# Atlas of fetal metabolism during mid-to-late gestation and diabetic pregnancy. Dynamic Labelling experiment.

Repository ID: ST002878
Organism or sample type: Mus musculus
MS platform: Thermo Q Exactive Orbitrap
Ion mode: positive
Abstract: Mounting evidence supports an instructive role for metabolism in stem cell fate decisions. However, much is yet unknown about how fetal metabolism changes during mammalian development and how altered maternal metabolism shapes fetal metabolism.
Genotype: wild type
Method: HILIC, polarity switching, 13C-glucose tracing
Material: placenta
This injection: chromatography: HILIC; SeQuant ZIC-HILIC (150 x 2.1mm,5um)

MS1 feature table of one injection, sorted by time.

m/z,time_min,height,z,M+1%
363.135,7.82,1.2e4,-,-
260.052,7.82,1.1e4,-,-
112.896,7.82,9.2e3,-,-
190.004,7.82,9.0e3,-,-
158.165,7.82,7.8e3,-,-
143.081,7.82,6.7e3,-,-
420.317,7.82,6.3e3,-,-
249.062,7.82,5.8e3,-,-
195.042,7.88,7.2e4,-,-
278.124,7.88,6.6e4,-,-
118.064,7.88,4.3e4,-,-
148.033,7.88,4.2e4,-,-
362.997,7.88,2.9e4,-,-
347.023,7.88,2.8e4,-,-
213.015,7.88,2.7e4,-,-
282.117,7.88,2.6e4,-,-
284.052,7.88,2.3e4,-,-
250.891,7.88,8.6e3,-,-
184.919,7.88,7.3e3,-,-
216.014,7.93,6.4e4,-,-
249.998,7.93,4.7e4,-,-
128.953,7.93,4.4e4,-,-
231.988,7.93,3.4e4,-,-
152.022,7.93,3.1e4,-,-
100.051,7.93,2.9e4,-,-
234.024,7.93,2.6e4,-,-
189.098,7.93,2.4e4,-,-
136.048,7.93,2.3e4,-,-
112.108,7.93,2.0e4,-,-
134.081,7.93,1.9e4,-,-
72.056,7.93,1.7e4,-,-
194.032,7.93,1.6e4,-,-
546.200,7.93,1.5e4,-,-
73.040,7.93,1.5e4,-,-
320.073,7.93,1.4e4,-,-
269.076,7.93,1.1e4,-,-
213.039,7.93,1.0e4,-,-
533.076,7.93,1.0e4,-,-
120.102,7.93,9.8e3,-,-
124.039,7.93,7.3e3,-,-
